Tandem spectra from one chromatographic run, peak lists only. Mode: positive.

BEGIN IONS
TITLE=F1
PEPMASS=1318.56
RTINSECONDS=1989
792.10 256
811.17 362
821.06 237
882.64 665
904.03 365
908.56 245
911.29 283
1001.58 324
1004.48 323
1018.65 444
1029.24 271
1032.66 242
1036.60 401
1041.29 313
1043.57 348
1048.57 257
1061.58 218
1115.97 467
1146.17 230
1186.32 211
1204.55 388
1205.44 999
1209.71 214
1261.38 666
1278.82 214
1286.58 316
1299.84 923
1300.45 783
END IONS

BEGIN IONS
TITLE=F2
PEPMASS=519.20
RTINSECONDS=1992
185.12 145
213.11 89
262.05 86
270.86 156
287.10 165
333.06 170
334.93 139
357.09 109
381.26 192
394.51 94
398.08 100
418.42 120
433.21 99
458.79 87
461.00 86
463.56 126
472.45 184
475.98 107
476.94 131
487.13 219
490.15 101
491.41 141
494.85 86
495.67 97
500.10 123
501.21 999
510.43 109
519.46 573
END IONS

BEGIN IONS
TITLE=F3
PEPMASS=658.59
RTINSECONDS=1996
284.12 52
325.11 74
368.19 77
387.25 51
396.93 74
437.12 51
445.78 60
497.20 50
523.09 66
540.97 76
546.10 79
548.93 89
554.52 54
558.96 126
587.21 178
588.84 141
599.72 87
604.25 52
611.23 129
614.50 48
615.18 80
628.36 55
629.48 102
630.44 81
639.73 127
640.39 454
647.23 54
658.35 999
END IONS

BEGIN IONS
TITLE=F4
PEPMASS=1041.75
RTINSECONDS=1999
500.90 45
703.81 52
735.18 10
749.92 79
751.40 103
787.57 95
795.70 128
807.70 134
839.40 6
862.22 47
882.64 22
894.76 36
914.11 15
915.68 26
928.06 227
944.36 21
950.12 38
992.87 121
994.52 62
1009.41 116
1011.53 66
1023.17 168
1024.07 45
1041.52 999
END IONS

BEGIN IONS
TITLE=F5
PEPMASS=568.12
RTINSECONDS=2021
233.48 219
317.87 165
339.12 260
346.42 311
365.03 252
375.04 212
425.21 194
428.91 151
447.29 216
451.76 302
455.38 168
460.10 150
477.33 301
481.78 181
482.97 252
488.51 183
493.07 228
495.10 218
496.46 198
506.76 373
519.46 189
520.99 602
536.18 346
538.07 140
539.27 399
548.97 493
550.03 854
567.90 999
END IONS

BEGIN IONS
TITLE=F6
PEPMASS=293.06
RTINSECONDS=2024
122.97 410
125.05 143
134.40 60
135.05 103
145.29 39
151.07 113
153.05 140
162.04 54
162.78 45
167.68 37
168.94 241
170.96 93
188.95 119
193.12 75
200.99 134
205.22 39
206.89 38
211.08 52
229.09 79
231.03 202
233.24 109
247.06 232
249.06 366
250.96 268
256.96 224
265.05 114
275.02 999
292.97 69
END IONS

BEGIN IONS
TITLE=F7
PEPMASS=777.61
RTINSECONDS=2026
334.34 25
632.19 193
633.15 46
663.24 31
664.23 999
665.23 128
669.92 23
745.27 645
746.32 46
758.75 23
777.47 68
END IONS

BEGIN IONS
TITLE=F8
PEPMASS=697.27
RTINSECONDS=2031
299.95 301
311.39 197
382.06 215
397.96 135
399.16 221
408.81 190
488.91 138
539.50 127
545.23 160
565.67 160
567.57 132
571.05 269
573.36 155
581.19 314
583.58 583
591.64 266
596.50 240
624.97 167
627.30 127
635.92 176
640.65 194
653.03 395
654.26 294
664.23 142
669.14 530
678.32 168
679.39 583
697.43 999
END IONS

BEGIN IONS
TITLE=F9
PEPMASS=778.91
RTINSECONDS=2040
323.20 27
485.50 28
552.33 54
576.82 27
594.25 38
615.00 34
624.93 25
632.22 94
633.33 189
634.15 47
647.04 25
664.28 176
665.21 999
666.19 236
666.96 29
690.77 29
719.42 20
733.27 21
734.85 51
735.79 31
745.38 35
746.25 781
747.37 180
750.24 23
759.76 32
777.30 73
779.23 63
END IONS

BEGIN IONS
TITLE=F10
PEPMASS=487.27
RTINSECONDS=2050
213.03 11
252.70 27
268.24 14
331.07 10
356.23 8
367.14 203
368.23 12
407.18 62
415.27 12
423.98 10
459.14 26
469.41 19
487.19 999
END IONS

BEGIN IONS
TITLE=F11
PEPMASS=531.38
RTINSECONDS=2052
238.91 20
362.67 10
411.24 117
412.16 6
451.33 67
452.25 24
513.53 9
514.52 12
529.24 6
531.31 999
END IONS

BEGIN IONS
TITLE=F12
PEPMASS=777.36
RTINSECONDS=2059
632.19 107
663.57 24
664.25 999
744.54 20
745.34 452
777.49 39
END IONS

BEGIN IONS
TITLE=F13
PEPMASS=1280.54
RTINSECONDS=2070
740.26 28
741.36 25
853.45 21
879.12 37
1053.44 227
1054.38 252
1148.29 32
1149.21 28
1165.74 86
1166.57 999
1167.52 820
1180.38 41
1251.37 22
1261.44 35
1280.18 23
END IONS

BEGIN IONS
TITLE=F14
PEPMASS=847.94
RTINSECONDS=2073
441.32 79
462.05 103
469.13 146
505.04 62
573.07 94
582.42 82
634.96 65
691.47 71
718.08 97
720.30 63
729.76 61
734.27 999
735.35 273
740.29 145
742.59 100
758.98 121
773.49 73
778.55 64
779.28 70
789.24 322
802.07 63
804.41 97
810.83 75
814.15 77
820.25 98
829.16 178
830.43 174
847.64 999
END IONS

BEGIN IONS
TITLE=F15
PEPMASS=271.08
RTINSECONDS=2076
78.93 39
80.98 174
82.73 165
86.70 195
98.16 74
98.89 999
104.82 31
115.03 30
116.72 69
139.73 28
167.00 54
168.88 238
184.88 522
END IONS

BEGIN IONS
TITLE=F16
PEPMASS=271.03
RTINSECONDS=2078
78.86 33
80.97 134
82.98 88
86.82 168
98.86 999
104.48 34
114.44 20
116.86 67
128.60 53
139.07 28
166.99 21
169.02 310
183.73 27
184.83 603
END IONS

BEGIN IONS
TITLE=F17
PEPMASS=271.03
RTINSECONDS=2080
79.03 89
80.12 62
81.01 286
82.73 123
83.91 85
84.65 42
86.77 350
98.82 963
116.14 81
120.44 35
128.53 54
138.83 24
139.81 58
154.46 35
159.10 40
166.97 55
168.97 526
184.77 999
END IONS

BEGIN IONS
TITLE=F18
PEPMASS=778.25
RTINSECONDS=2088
593.07 27
632.28 79
664.28 999
665.28 186
745.27 480
746.47 106
END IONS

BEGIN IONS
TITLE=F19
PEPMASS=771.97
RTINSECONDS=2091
395.70 50
475.94 46
487.37 34
501.06 85
514.49 53
531.22 89
556.84 113
569.06 177
584.65 33
598.53 60
599.43 62
640.33 388
641.08 49
652.26 142
657.47 78
658.29 882
659.24 163
661.94 83
664.29 47
670.88 39
672.43 68
681.63 33
698.41 34
719.40 57
734.11 37
740.02 34
753.38 999
754.42 73
END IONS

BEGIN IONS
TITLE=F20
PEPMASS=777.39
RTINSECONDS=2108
632.13 54
664.24 999
665.34 77
704.85 21
745.24 366
777.54 79
END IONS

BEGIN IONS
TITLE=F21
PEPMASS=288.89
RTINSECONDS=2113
84.22 160
88.03 112
104.75 79
105.99 241
159.08 78
201.16 75
203.44 78
218.84 191
225.92 335
227.07 355
227.91 75
229.00 148
231.01 213
233.14 80
242.20 336
243.07 209
245.38 78
256.02 120
259.86 104
261.25 186
269.75 295
270.38 207
271.02 999
272.43 144
273.49 100
278.87 140
287.39 160
289.23 625
END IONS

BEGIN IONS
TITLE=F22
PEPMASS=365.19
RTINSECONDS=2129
125.91 155
171.00 69
233.17 35
246.22 38
247.06 58
253.10 48
255.00 42
261.14 42
262.02 755
290.64 155
295.73 90
300.94 90
301.55 226
302.59 999
307.09 530
314.29 96
320.66 130
326.82 91
327.43 108
328.06 100
329.07 70
336.10 100
337.06 96
342.68 122
344.23 45
346.97 119
348.91 101
365.28 313
END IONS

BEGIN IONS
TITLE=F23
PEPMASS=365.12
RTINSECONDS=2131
123.95 81
125.91 310
195.02 98
219.11 86
221.37 111
240.26 368
253.04 109
262.08 797
269.38 94
281.49 186
295.17 69
300.58 205
301.30 78
302.66 737
305.48 253
307.18 999
307.96 73
315.80 194
318.85 344
320.59 518
321.48 223
324.16 75
337.22 195
338.64 168
346.13 593
347.23 252
358.41 64
365.25 818
END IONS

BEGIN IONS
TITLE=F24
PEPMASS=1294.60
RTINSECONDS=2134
766.39 23
950.61 22
977.99 27
994.26 27
996.45 22
1067.44 123
1068.37 175
1180.37 573
1181.40 999
END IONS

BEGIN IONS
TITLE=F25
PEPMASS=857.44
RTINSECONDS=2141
300.05 71
357.32 23
372.23 44
385.18 28
387.15 36
394.16 45
399.15 163
431.20 46
458.99 999
530.03 69
556.80 34
558.03 446
655.04 38
726.39 24
744.20 45
785.32 27
820.19 35
829.16 48
END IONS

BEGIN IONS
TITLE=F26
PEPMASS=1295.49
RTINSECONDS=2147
586.82 29
658.31 24
741.14 46
770.32 25
784.04 27
880.21 22
881.90 40
979.40 52
995.26 24
996.52 49
1067.56 66
1068.33 247
1069.38 136
1163.37 88
1180.45 144
1181.44 999
1182.42 628
END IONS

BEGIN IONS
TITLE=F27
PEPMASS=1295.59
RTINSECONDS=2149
742.14 35
798.28 25
854.34 41
996.39 28
1067.49 72
1068.39 131
1069.41 98
1111.60 22
1163.34 37
1164.23 31
1180.34 59
1181.42 580
1182.36 999
END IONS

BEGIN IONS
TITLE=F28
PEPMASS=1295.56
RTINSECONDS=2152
669.99 24
741.30 24
783.38 22
881.04 40
979.74 28
980.61 22
996.24 43
1051.49 23
1067.42 29
1068.45 168
1069.30 157
1093.44 35
1138.71 20
1164.30 53
1165.40 28
1180.57 110
1181.43 437
1182.42 999
1266.59 27
1267.19 47
END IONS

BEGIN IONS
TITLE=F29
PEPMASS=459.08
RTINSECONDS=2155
347.17 33
353.38 33
355.81 21
358.47 34
360.04 71
370.38 45
372.23 121
385.44 22
386.38 110
387.20 409
394.04 390
403.95 24
409.00 58
413.18 22
415.31 28
430.18 29
431.10 999
440.25 56
441.11 43
448.36 22
459.23 117
END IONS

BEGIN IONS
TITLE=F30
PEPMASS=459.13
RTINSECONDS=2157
219.11 35
222.89 21
228.10 28
272.43 31
282.28 37
300.96 35
323.23 87
343.34 35
346.98 20
349.09 22
359.47 30
360.15 80
372.11 111
386.18 55
387.16 528
391.88 113
394.02 707
406.16 30
409.32 21
416.08 21
422.35 51
427.16 61
431.01 999
435.22 24
441.19 43
450.15 25
459.25 153
END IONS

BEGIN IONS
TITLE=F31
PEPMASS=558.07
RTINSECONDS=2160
325.93 31
398.62 30
411.65 46
441.81 26
458.15 41
458.96 999
467.27 45
475.12 23
479.10 34
501.50 34
511.28 65
512.19 37
514.36 44
529.18 52
529.95 34
539.35 47
540.47 45
543.01 27
558.37 190
END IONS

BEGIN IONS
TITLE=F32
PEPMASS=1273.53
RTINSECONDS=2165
415.48 26
459.03 119
557.97 40
673.10 45
743.94 22
833.31 35
857.20 52
869.09 25
875.07 77
956.43 50
974.28 112
1043.41 41
1071.31 999
1089.27 39
1132.53 28
1142.54 36
1160.30 42
1245.69 51
1273.86 20
END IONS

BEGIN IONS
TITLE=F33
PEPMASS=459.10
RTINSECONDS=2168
280.29 26
292.86 25
333.88 47
360.10 89
370.23 51
372.01 123
380.96 21
386.49 92
387.22 743
393.37 28
394.00 759
399.17 28
403.10 43
403.87 40
422.34 31
427.27 54
430.48 88
431.08 999
439.91 61
441.32 56
442.24 39
459.35 141
END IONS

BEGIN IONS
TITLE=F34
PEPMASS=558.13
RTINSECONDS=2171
297.58 45
345.76 33
355.81 35
372.29 25
405.50 22
431.29 32
441.16 30
445.04 42
458.38 22
458.99 999
482.38 24
499.22 20
512.94 21
514.77 47
529.22 44
530.19 101
535.31 21
540.23 50
555.66 25
558.41 156
END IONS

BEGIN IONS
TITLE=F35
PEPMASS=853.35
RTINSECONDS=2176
338.95 15
375.28 17
437.89 20
496.35 18
570.36 27
571.41 45
597.36 23
599.56 31
603.37 16
624.31 21
625.21 22
697.92 32
711.18 32
738.46 25
739.90 51
740.60 58
766.44 16
780.55 20
781.88 23
792.68 34
793.43 19
807.94 36
808.81 24
809.47 32
816.69 42
820.36 61
836.05 28
853.70 999
END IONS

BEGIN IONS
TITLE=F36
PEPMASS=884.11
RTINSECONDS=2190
310.45 160
428.97 207
484.84 265
601.72 215
627.10 174
641.35 217
657.30 162
684.07 390
695.45 203
714.06 193
724.98 206
727.33 181
759.08 209
764.40 499
767.01 163
770.19 186
771.33 252
773.65 311
797.77 206
812.33 186
822.69 607
837.25 416
838.31 241
840.52 556
851.14 163
865.33 999
866.20 772
881.66 252
END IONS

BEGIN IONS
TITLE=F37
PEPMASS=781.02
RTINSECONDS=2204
271.10 355
304.17 346
425.68 368
435.93 401
486.43 248
523.37 280
524.28 344
537.21 349
570.15 182
597.05 319
607.57 283
609.99 192
649.85 358
655.30 377
658.16 221
663.10 226
666.16 494
667.23 999
684.31 281
695.31 172
709.51 492
713.58 295
720.13 396
733.32 171
737.41 640
744.64 336
762.38 454
778.96 242
END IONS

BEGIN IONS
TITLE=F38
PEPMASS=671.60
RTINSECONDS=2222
267.10 15
343.04 19
361.43 29
469.19 80
540.06 28
543.20 51
554.93 11
556.76 11
558.30 538
563.11 16
584.43 34
592.02 51
601.26 19
638.76 20
641.40 355
652.84 25
653.50 15
657.22 15
671.41 999
END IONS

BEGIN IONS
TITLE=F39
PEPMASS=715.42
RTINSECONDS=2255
229.17 8
275.81 10
424.84 17
432.09 8
433.78 10
442.73 25
449.03 19
458.54 8
507.28 25
521.32 52
524.99 38
533.46 24
581.15 10
583.32 16
584.39 33
601.67 42
602.53 119
623.93 14
627.50 14
628.24 20
629.66 25
658.30 10
685.45 323
696.47 19
697.51 28
698.48 12
707.17 16
715.50 999
END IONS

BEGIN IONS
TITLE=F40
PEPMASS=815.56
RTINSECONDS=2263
261.14 36
435.12 10
465.47 15
481.27 14
485.69 11
519.21 33
531.39 30
532.40 20
558.53 16
559.56 42
572.73 17
586.83 12
640.65 15
678.91 21
689.43 13
699.29 13
700.79 30
701.61 230
702.35 110
714.05 31
742.94 14
744.15 15
769.24 11
780.82 17
782.53 16
783.52 12
797.32 35
815.64 999
END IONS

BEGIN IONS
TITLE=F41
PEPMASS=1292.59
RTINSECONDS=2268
658.07 24
740.23 49
796.44 25
979.21 35
1065.45 207
1066.37 163
1148.56 21
1160.38 24
1161.13 39
1161.85 26
1178.42 836
1179.41 999
END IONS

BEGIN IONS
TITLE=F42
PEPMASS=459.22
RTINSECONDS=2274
269.07 22
333.22 49
345.58 33
347.15 54
360.06 30
369.09 46
371.04 78
372.24 123
375.10 36
386.41 102
387.25 220
393.98 498
399.96 37
401.82 54
413.09 43
421.83 21
428.96 42
431.04 999
436.86 24
440.24 90
441.13 42
459.33 473
END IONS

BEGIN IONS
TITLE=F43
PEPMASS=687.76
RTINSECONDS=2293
231.03 22
405.18 16
411.17 12
431.20 28
433.29 19
441.21 16
459.27 28
495.95 21
515.23 25
541.29 19
549.27 18
563.72 25
571.34 27
572.31 19
574.04 63
575.12 9
593.16 11
599.27 87
603.47 8
614.74 24
616.36 8
630.62 10
632.31 21
642.55 15
657.38 128
669.43 19
672.54 15
687.46 999
END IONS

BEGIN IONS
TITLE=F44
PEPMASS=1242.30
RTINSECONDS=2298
477.21 41
623.19 140
695.37 137
696.35 76
769.44 219
770.45 130
782.57 53
823.12 372
823.99 103
831.75 42
841.54 268
842.55 171
875.24 71
879.70 55
895.29 213
896.27 87
969.58 811
970.52 128
1022.99 111
1023.64 490
1024.55 117
1041.12 59
1042.58 135
1095.47 196
1170.57 103
1196.16 45
1224.19 83
1242.57 999
END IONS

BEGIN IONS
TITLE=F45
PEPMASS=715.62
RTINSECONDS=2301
288.12 18
292.71 9
369.28 21
409.93 29
423.33 9
456.23 17
459.14 9
496.58 8
515.24 18
552.48 11
557.39 18
564.57 13
566.39 9
568.25 17
571.50 12
584.32 22
585.33 12
596.96 22
601.69 36
602.36 142
612.63 9
626.71 34
628.26 23
630.26 11
659.64 11
685.38 266
697.53 38
715.59 999
END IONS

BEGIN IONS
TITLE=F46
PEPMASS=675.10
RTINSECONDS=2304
299.01 36
361.01 11
396.32 15
413.50 20
416.59 15
419.30 16
487.51 12
506.27 19
515.26 13
533.00 71
543.36 82
555.30 18
560.14 30
560.81 31
561.45 183
586.39 36
589.35 12
592.48 24
611.16 13
616.76 14
624.68 18
638.40 11
643.96 158
644.64 139
648.72 27
656.08 36
657.26 24
675.40 999
END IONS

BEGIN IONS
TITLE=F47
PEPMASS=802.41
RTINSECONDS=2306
474.03 30
489.22 54
518.52 33
522.53 29
545.22 101
545.87 31
550.28 40
551.42 66
559.60 46
567.87 62
573.72 42
600.38 41
647.54 55
661.09 28
667.35 50
673.69 27
674.97 40
685.43 52
688.79 37
702.56 81
740.83 77
743.27 51
755.56 24
769.38 49
773.33 26
773.99 61
783.50 151
802.65 999
END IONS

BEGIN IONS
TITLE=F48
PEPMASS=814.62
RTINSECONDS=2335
424.25 21
444.20 15
515.31 13
532.18 16
535.55 11
537.40 13
543.35 20
544.66 24
549.24 11
550.21 12
557.26 66
558.85 13
559.58 27
570.17 13
571.48 31
572.28 13
585.43 70
587.31 26
589.37 15
603.49 30
659.20 15
701.30 96
742.76 11
778.34 40
795.41 32
796.51 64
814.63 999
END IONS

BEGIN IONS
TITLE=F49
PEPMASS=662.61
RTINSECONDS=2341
251.12 13
461.23 18
490.32 27
536.50 25
619.69 16
644.37 15
662.58 999
END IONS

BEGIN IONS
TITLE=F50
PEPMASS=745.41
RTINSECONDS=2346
260.20 36
342.94 26
389.34 16
482.48 15
487.96 27
495.21 37
500.07 28
502.18 20
516.14 67
517.08 20
532.77 23
573.38 24
583.26 26
585.10 45
595.31 21
606.54 16
613.38 61
630.95 16
631.70 35
700.44 27
702.45 21
705.52 30
709.65 20
714.47 154
715.99 22
726.54 58
727.17 61
745.59 999
END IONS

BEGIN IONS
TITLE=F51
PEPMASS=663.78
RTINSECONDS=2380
272.30 11
353.60 16
354.51 19
393.23 11
407.23 16
434.30 13
435.20 16
449.19 12
450.03 12
460.08 15
474.20 9
495.34 20
497.50 11
517.43 38
523.25 29
525.05 8
545.33 21
550.64 79
551.27 118
565.45 22
575.51 11
607.15 289
613.76 27
631.48 14
635.04 15
644.92 21
645.69 11
663.42 999
END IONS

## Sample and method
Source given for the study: lichen-associated bacterial communities
Mass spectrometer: Ion trap LC/MS Thermo
Preparation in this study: Bacterial extracts analysed by LC-MS on a Thermo ion trap instrument in positive ionisation mode.
Method: positive mode, ion trap LC-MS
Project: lichen-associated bacterial communities extracts positive mode
